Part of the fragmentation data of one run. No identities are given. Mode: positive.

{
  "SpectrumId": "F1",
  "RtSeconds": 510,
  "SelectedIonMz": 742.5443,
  "peaks": {"104.0708": 30, "133.1015": 5, "164.0066": 4, "184.0722": 100, "185.0736": 5, "239.2363": 6, "313.2730": 22, "599.5033": 41, "600.5073": 30, "601.5177": 20, "602.5234": 7, "603.5347": 36, "604.5392": 13, "742.5468": 97}
}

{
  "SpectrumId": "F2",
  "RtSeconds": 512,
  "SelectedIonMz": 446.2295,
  "peaks": {"124.9994": 2, "184.0742": 4, "282.0890": 1, "291.2341": 1, "294.0898": 1, "307.0807": 8, "308.0988": 3, "320.0895": 5, "321.0952": 3, "334.1049": 9, "335.1122": 18, "336.1160": 6, "418.1998": 2, "446.2288": 100}
}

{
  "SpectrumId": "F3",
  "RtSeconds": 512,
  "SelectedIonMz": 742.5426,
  "peaks": {"104.0712": 32, "105.0729": 5, "184.0720": 86, "239.2364": 5, "258.1700": 4, "313.2738": 17, "314.2776": 5, "599.5021": 43, "600.5073": 27, "601.5143": 23, "602.5220": 5, "603.5336": 35, "604.5381": 12, "742.5456": 100}
}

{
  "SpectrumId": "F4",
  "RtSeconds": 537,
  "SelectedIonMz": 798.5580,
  "peaks": {"86.0957": 4, "146.9824": 5, "162.9550": 7, "184.0722": 100, "185.0770": 5, "615.4962": 14, "616.4971": 6, "737.4659": 3, "739.4843": 19, "740.4886": 6, "781.5518": 2, "784.5800": 2, "796.5344": 2, "798.5602": 15}
}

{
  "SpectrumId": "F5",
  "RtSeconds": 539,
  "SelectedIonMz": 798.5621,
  "peaks": {"86.0964": 5, "146.9811": 8, "162.9551": 6, "184.0725": 100, "185.0753": 4, "613.4766": 3, "615.4973": 20, "616.5002": 6, "739.4886": 26, "740.4900": 12, "741.4973": 3, "782.5675": 3, "796.5414": 3, "798.5629": 36}
}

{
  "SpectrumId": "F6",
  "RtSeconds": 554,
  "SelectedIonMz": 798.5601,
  "peaks": {"86.0966": 6, "146.9823": 9, "162.9551": 9, "184.0724": 100, "185.0765": 4, "613.4828": 5, "615.4955": 25, "616.4980": 12, "739.4835": 28, "740.4906": 14, "741.4963": 4, "784.5827": 4, "796.5587": 2, "798.5584": 38}
}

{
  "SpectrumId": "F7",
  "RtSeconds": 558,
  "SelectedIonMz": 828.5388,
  "peaks": {"86.0983": 7, "146.9825": 35, "184.0726": 100, "304.0926": 9, "647.5040": 12, "649.5161": 38, "650.5197": 11, "681.3688": 8, "769.4650": 13, "770.4717": 8, "771.4966": 8, "773.5103": 28, "774.5115": 8, "828.5394": 25}
}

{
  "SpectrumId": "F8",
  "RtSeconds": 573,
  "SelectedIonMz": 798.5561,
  "peaks": {"146.9821": 7, "162.9560": 8, "184.0720": 100, "185.0780": 4, "613.4800": 10, "614.4859": 6, "615.4944": 10, "737.4747": 8, "738.4731": 7, "739.4760": 12, "740.4792": 5, "780.5563": 7, "796.5469": 7, "798.5501": 12}
}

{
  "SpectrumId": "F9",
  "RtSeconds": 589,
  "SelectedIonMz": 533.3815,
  "peaks": {"81.0716": 6, "155.1084": 5, "195.1015": 9, "277.1434": 4, "282.2838": 6, "361.1918": 8, "363.1753": 6, "411.3033": 5, "419.2314": 4, "495.3021": 56, "496.3040": 5, "531.2684": 10, "531.3783": 4, "533.3818": 100}
}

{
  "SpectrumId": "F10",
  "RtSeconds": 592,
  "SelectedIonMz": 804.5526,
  "peaks": {"86.0976": 3, "146.9815": 26, "184.0717": 100, "185.0775": 5, "222.0861": 3, "599.5017": 7, "621.4831": 12, "622.4891": 7, "623.4976": 4, "745.4739": 12, "746.4799": 4, "780.5540": 3, "782.5638": 3, "804.5487": 19}
}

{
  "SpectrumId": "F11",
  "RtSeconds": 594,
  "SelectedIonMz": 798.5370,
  "peaks": {"146.9825": 15, "162.9539": 21, "184.0720": 100, "240.1569": 10, "496.2876": 8, "497.2969": 13, "613.4776": 15, "614.4860": 10, "640.4072": 19, "656.4052": 16, "737.4762": 12, "738.4713": 10, "796.5552": 17, "798.5466": 23}
}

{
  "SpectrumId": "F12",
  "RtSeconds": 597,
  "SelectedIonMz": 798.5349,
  "peaks": {"146.9809": 18, "162.9551": 19, "166.1240": 9, "184.0723": 100, "240.1586": 9, "496.2881": 12, "540.3157": 11, "580.3746": 12, "640.4090": 31, "641.4087": 12, "656.4031": 33, "737.4604": 13, "796.5486": 21, "798.5408": 24}
}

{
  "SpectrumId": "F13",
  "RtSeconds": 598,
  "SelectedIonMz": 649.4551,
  "peaks": {"184.0728": 10, "264.2693": 1, "330.2416": 3, "494.3431": 1, "523.9030": 1, "525.8917": 3, "526.8974": 1, "537.3409": 1, "545.9086": 1, "647.3358": 1, "647.4135": 2, "647.4512": 2, "647.4884": 1, "649.4539": 100}
}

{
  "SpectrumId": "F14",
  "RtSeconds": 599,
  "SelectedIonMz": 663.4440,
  "peaks": {"184.0728": 6, "195.0996": 6, "211.0900": 5, "407.2042": 9, "410.3019": 2, "453.3614": 3, "468.3805": 2, "475.3351": 7, "489.3563": 5, "490.3632": 2, "491.3413": 3, "505.3507": 4, "661.4651": 28, "663.4442": 100}
}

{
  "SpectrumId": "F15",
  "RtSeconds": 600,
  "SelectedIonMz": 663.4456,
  "peaks": {"149.0937": 4, "184.0726": 10, "195.0983": 8, "311.2943": 4, "326.3450": 11, "405.2262": 5, "407.2055": 8, "408.2036": 4, "453.3659": 6, "467.3727": 6, "489.3551": 9, "505.3492": 9, "661.4684": 37, "663.4457": 100}
}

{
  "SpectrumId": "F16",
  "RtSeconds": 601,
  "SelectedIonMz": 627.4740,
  "peaks": {"102.0560": 5, "233.1889": 11, "234.1926": 6, "308.2577": 100, "309.2623": 24, "344.1146": 4, "348.0832": 4, "377.2825": 28, "378.2829": 7, "525.8984": 16, "526.8995": 5, "527.8980": 4, "543.9047": 4, "627.4733": 30}
}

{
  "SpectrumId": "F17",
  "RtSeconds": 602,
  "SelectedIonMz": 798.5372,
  "peaks": {"155.1060": 20, "184.0731": 95, "240.1586": 41, "383.2418": 19, "468.2975": 20, "496.2908": 67, "540.3173": 26, "580.3850": 36, "640.4063": 97, "641.4105": 33, "656.4019": 100, "657.4084": 34, "796.5478": 23, "798.5398": 68}
}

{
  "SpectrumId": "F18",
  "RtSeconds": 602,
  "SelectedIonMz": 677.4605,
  "peaks": {"142.1184": 3, "184.0724": 10, "195.1005": 3, "239.2418": 2, "258.1676": 2, "335.1148": 2, "421.2187": 10, "467.3745": 3, "489.3586": 6, "490.3611": 3, "505.3486": 6, "675.4734": 5, "675.5247": 2, "677.4606": 100}
}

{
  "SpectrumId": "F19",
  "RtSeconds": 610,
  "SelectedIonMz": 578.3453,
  "peaks": {"105.0049": 1, "322.1026": 4, "323.1055": 2, "536.3369": 1, "578.3450": 100}
}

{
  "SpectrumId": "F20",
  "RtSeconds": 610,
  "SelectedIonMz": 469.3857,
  "peaks": {"142.9447": 3, "184.0700": 3, "209.0786": 2, "210.1453": 2, "231.1295": 2, "240.1312": 2, "259.1359": 2, "298.2719": 2, "380.3587": 2, "453.4125": 2, "467.3764": 2, "467.4896": 2, "467.5299": 2, "469.3867": 100}
}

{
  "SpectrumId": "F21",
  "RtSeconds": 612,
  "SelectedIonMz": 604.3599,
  "peaks": {"298.1045": 1, "322.1033": 4, "323.1080": 2, "452.4099": 1, "474.3977": 1, "493.2787": 1, "511.3247": 1, "523.9010": 2, "525.8980": 8, "526.8928": 1, "543.9093": 3, "544.9045": 2, "561.9139": 1, "604.3597": 100}
}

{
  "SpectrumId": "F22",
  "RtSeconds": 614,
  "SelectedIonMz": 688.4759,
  "peaks": {"235.1346": 3, "244.1341": 3, "251.0910": 6, "269.0997": 3, "280.1487": 2, "308.1476": 7, "309.1540": 2, "326.1664": 2, "516.3313": 7, "576.3472": 5, "628.4587": 13, "629.4532": 4, "686.4576": 7, "688.4749": 100}
}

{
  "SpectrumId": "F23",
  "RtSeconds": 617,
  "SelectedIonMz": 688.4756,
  "peaks": {"213.1106": 4, "308.1512": 10, "309.1525": 4, "435.2486": 4, "516.3318": 5, "517.3899": 4, "576.3518": 8, "577.3719": 4, "589.4350": 4, "628.4659": 13, "629.4691": 4, "632.4400": 7, "686.4641": 8, "688.4765": 100}
}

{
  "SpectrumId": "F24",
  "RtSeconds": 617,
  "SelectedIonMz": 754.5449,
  "peaks": {"86.0955": 2, "98.0590": 2, "116.0704": 28, "117.0747": 1, "184.0723": 100, "185.0754": 4, "270.1699": 4, "467.3710": 1, "498.3051": 1, "754.5448": 37}
}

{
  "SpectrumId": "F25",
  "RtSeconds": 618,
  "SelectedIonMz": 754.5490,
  "peaks": {"86.0598": 1, "86.0999": 2, "98.0604": 2, "116.0708": 26, "117.0755": 2, "125.0009": 3, "184.0723": 100, "185.0759": 4, "196.1338": 2, "270.1720": 3, "752.3740": 1, "752.5286": 3, "752.5699": 1, "754.5474": 46}
}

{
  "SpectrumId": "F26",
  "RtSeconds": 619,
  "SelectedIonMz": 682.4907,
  "peaks": {"124.0721": 5, "154.1242": 7, "155.1082": 6, "170.0822": 5, "260.1271": 6, "407.2465": 6, "444.2610": 5, "467.3745": 15, "519.3701": 15, "520.3718": 10, "582.4442": 7, "664.4740": 6, "680.4763": 17, "682.4911": 100}
}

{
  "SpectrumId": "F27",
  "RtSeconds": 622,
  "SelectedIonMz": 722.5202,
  "peaks": {"128.0696": 3, "136.0741": 3, "154.1216": 4, "229.1440": 3, "240.1582": 11, "241.1617": 4, "258.1754": 6, "465.3556": 5, "468.2933": 5, "685.4435": 8, "703.2878": 3, "705.5297": 3, "720.4848": 8, "722.5219": 100}
}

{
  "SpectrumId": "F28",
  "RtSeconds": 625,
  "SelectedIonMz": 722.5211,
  "peaks": {"154.1211": 2, "166.1232": 3, "168.1377": 8, "222.1501": 3, "240.1582": 8, "296.1836": 4, "383.2470": 3, "465.3559": 3, "568.4229": 4, "648.4918": 5, "685.4379": 4, "704.5167": 3, "720.4993": 3, "722.5204": 100}
}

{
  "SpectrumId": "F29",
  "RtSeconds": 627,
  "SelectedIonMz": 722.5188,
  "peaks": {"154.1259": 5, "240.1561": 12, "383.2460": 8, "385.1849": 4, "412.3847": 4, "465.3510": 5, "468.2882": 4, "469.3031": 4, "486.3125": 4, "568.4199": 4, "650.5092": 5, "704.5048": 5, "706.5172": 5, "722.5194": 100}
}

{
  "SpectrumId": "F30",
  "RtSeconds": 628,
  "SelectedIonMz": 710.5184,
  "peaks": {"109.1034": 7, "226.1440": 4, "240.1639": 4, "251.0896": 3, "351.7551": 2, "421.2580": 2, "454.2799": 5, "538.4210": 4, "556.4308": 4, "570.4440": 3, "624.4754": 3, "692.5135": 4, "708.5042": 7, "710.5198": 100}
}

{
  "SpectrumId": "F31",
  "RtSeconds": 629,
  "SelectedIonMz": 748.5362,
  "peaks": {"86.0677": 6, "154.1185": 8, "155.1050": 9, "167.1318": 5, "179.1058": 4, "222.1456": 8, "240.1596": 12, "400.2682": 5, "468.2916": 9, "471.3116": 4, "491.3842": 9, "662.4943": 5, "731.5662": 5, "748.5374": 100}
}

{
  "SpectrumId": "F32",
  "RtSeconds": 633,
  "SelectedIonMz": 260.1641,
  "peaks": {"146.0614": 5, "174.0582": 5, "175.0628": 44, "220.1363": 7, "260.1610": 100}
}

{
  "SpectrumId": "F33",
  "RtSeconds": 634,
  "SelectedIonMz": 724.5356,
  "peaks": {"81.0732": 4, "166.1194": 6, "168.1374": 8, "210.1503": 6, "240.1582": 27, "241.1600": 4, "313.2783": 4, "422.2532": 4, "552.4296": 4, "638.4991": 4, "664.4614": 4, "685.4339": 6, "722.5181": 41, "724.5339": 100}
}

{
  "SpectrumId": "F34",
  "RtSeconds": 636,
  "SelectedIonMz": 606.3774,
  "peaks": {"84.0800": 3, "110.0623": 4, "293.2906": 4, "313.9298": 4, "345.1505": 6, "524.9011": 8, "525.8984": 45, "526.8968": 13, "527.8980": 5, "543.9064": 14, "544.9054": 6, "561.9210": 4, "604.4251": 7, "606.3799": 100}
}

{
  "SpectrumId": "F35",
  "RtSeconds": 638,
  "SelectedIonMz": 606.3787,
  "peaks": {"130.1571": 9, "282.2777": 7, "298.1070": 7, "322.1072": 10, "523.9017": 8, "525.8972": 66, "526.9081": 14, "527.9025": 6, "528.9036": 7, "543.9058": 30, "544.9038": 7, "545.9037": 7, "561.9159": 17, "606.3781": 100}
}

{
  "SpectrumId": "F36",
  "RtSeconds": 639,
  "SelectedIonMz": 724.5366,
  "peaks": {"109.1020": 2, "154.1230": 3, "155.1063": 2, "166.1224": 3, "222.1479": 4, "240.1599": 8, "241.1638": 4, "383.2450": 2, "467.3735": 6, "468.2971": 3, "486.3026": 2, "638.5037": 2, "706.5234": 3, "724.5360": 100}
}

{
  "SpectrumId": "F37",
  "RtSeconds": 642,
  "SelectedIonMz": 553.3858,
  "peaks": {"235.1641": 3, "261.1731": 3, "263.2059": 3, "264.1969": 4, "312.1674": 5, "313.1772": 100, "314.1844": 15, "315.1772": 5, "553.3856": 74}
}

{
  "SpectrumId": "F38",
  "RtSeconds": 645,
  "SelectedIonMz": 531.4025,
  "peaks": {"77.0070": 13, "85.1052": 9, "87.0246": 4, "89.0053": 6, "104.9996": 100, "106.0025": 9, "106.9931": 5, "115.0243": 6, "123.0109": 10, "167.0907": 5, "177.0193": 5, "293.2045": 6, "345.2050": 12, "531.3982": 6}
}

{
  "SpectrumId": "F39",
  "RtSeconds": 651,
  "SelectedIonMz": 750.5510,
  "peaks": {"95.0859": 2, "104.0726": 2, "222.1491": 2, "240.1573": 10, "487.3236": 2, "493.3964": 6, "647.5046": 2, "664.5201": 2, "676.5115": 2, "723.5478": 2, "732.5464": 2, "737.2132": 2, "748.5229": 2, "750.5488": 100}
}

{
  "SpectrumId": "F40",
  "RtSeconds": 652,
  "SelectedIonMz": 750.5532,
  "peaks": {"69.0553": 3, "69.0722": 3, "154.1398": 4, "166.1194": 5, "240.1576": 9, "412.2671": 3, "468.2928": 6, "493.3979": 4, "578.4349": 3, "676.5103": 4, "732.5345": 3, "733.5491": 4, "748.5150": 4, "750.5499": 100}
}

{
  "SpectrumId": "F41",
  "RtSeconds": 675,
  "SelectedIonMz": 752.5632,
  "peaks": {"99.0816": 4, "119.0821": 4, "155.1072": 4, "168.1375": 4, "240.1616": 6, "257.2207": 5, "314.2050": 4, "413.2379": 4, "422.2855": 4, "467.3784": 8, "514.3410": 6, "735.5620": 5, "751.0029": 5, "752.5646": 100}
}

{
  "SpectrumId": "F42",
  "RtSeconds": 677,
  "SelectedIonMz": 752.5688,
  "peaks": {"124.0480": 5, "134.0305": 4, "240.1575": 11, "268.1925": 5, "435.2769": 4, "468.3021": 6, "486.3171": 4, "495.4095": 6, "496.3344": 5, "606.8805": 4, "666.5258": 6, "688.5595": 4, "734.5551": 7, "752.5708": 100}
}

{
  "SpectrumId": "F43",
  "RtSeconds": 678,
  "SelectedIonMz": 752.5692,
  "peaks": {"83.0853": 3, "155.1110": 4, "240.1606": 7, "384.2402": 3, "411.2777": 3, "467.3771": 3, "468.2987": 3, "496.3286": 5, "514.3358": 4, "678.5230": 4, "734.5587": 5, "750.5187": 6, "751.0104": 6, "752.5668": 100}
}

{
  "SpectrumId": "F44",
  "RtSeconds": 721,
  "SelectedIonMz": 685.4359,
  "peaks": {"683.4224": 4, "685.4318": 100}
}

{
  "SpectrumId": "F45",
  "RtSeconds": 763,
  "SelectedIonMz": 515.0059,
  "peaks": {"104.9920": 50, "186.9941": 100, "187.9973": 7, "268.9969": 43, "270.0004": 3, "271.0015": 1}
}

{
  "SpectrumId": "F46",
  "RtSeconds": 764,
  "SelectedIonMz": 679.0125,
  "peaks": {"95.0850": 1, "104.9919": 15, "186.9942": 60, "187.9997": 2, "228.9838": 2, "268.9973": 100, "270.0005": 9, "271.0009": 2, "350.9996": 6, "433.0038": 17, "434.0051": 1, "515.0057": 2, "516.0138": 2}
}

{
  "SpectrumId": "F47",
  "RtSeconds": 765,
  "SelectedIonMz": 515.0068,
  "peaks": {"104.9922": 57, "186.9944": 100, "187.9979": 5, "268.9976": 52, "269.9997": 3}
}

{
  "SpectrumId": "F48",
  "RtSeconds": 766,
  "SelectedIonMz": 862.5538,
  "peaks": {"86.0981": 5, "146.9811": 40, "575.5046": 6, "597.4844": 22, "598.4927": 6, "599.4995": 11, "721.4783": 24, "722.4812": 13, "723.4915": 17, "724.4944": 5, "780.5495": 100, "781.5537": 44, "782.5646": 62, "783.5688": 25}
}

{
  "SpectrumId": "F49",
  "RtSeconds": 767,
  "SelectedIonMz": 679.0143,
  "peaks": {"104.9920": 12, "146.9857": 1, "162.0529": 2, "184.0717": 1, "186.9952": 45, "187.9983": 2, "268.9983": 100, "270.0026": 6, "271.0036": 2, "351.0015": 3, "433.0038": 14, "434.0091": 2, "515.0131": 2}
}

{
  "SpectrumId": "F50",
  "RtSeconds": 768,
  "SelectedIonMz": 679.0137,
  "peaks": {"104.9925": 13, "184.0736": 4, "186.9950": 39, "187.9956": 3, "205.0848": 1, "268.9979": 100, "269.9995": 6, "271.0056": 3, "279.1619": 1, "311.2950": 2, "351.0036": 4, "433.0051": 4, "434.0021": 3, "434.9774": 2}
}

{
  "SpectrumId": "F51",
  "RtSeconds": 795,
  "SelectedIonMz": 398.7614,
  "peaks": {"86.0973": 21, "113.9948": 9, "126.0050": 9, "162.9510": 10, "163.0153": 11, "184.0726": 60, "222.0466": 10, "264.2692": 13, "295.1945": 20, "319.1931": 100, "320.1976": 23, "321.2074": 29, "337.2057": 35, "338.2048": 10}
}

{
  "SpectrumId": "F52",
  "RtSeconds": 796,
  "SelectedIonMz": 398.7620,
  "peaks": {"86.0964": 19, "97.0722": 11, "115.9629": 16, "117.9587": 20, "124.9982": 11, "163.0165": 23, "166.0598": 18, "173.0616": 11, "184.0738": 62, "185.0744": 16, "295.1938": 25, "319.1933": 100, "320.1942": 23, "337.2057": 53}
}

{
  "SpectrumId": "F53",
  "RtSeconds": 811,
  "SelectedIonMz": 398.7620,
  "peaks": {"98.9750": 10, "115.9605": 20, "117.9609": 14, "124.9996": 20, "136.9310": 13, "163.0154": 24, "216.9499": 11, "256.9644": 30, "295.1948": 20, "318.9822": 12, "319.1939": 100, "320.1975": 21, "321.2104": 13, "337.2053": 34}
}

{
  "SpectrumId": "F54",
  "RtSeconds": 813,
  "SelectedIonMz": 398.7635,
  "peaks": {"86.0948": 12, "115.9600": 16, "117.9595": 16, "125.0019": 18, "163.0171": 13, "181.0253": 10, "256.9630": 41, "274.9758": 17, "295.1927": 11, "319.1941": 100, "320.1962": 22, "321.2097": 16, "337.2065": 18, "338.2080": 10}
}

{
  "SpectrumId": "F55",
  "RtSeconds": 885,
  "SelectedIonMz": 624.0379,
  "peaks": {"289.9427": 1, "331.9525": 2, "393.9702": 2, "413.9786": 2, "415.9724": 1, "455.9888": 1, "475.9959": 2, "477.9898": 2, "540.0068": 10, "541.0098": 2, "558.0176": 4, "622.0289": 100, "624.0314": 2}
}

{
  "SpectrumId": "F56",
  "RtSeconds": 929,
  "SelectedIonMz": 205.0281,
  "peaks": {"100.0353": 5, "102.0101": 6, "102.9679": 11, "102.9977": 23, "118.0659": 7, "121.0075": 5, "131.9601": 8, "133.9613": 5, "144.0212": 5, "145.0069": 100, "146.0117": 8, "163.0189": 20, "165.9243": 5, "175.0487": 5}
}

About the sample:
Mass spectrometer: impact
Sample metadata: run type: medium control; time: 72 h; medium: Soothill artificial sputum medium; setting: static 24-well plate, 37 C
Dataset: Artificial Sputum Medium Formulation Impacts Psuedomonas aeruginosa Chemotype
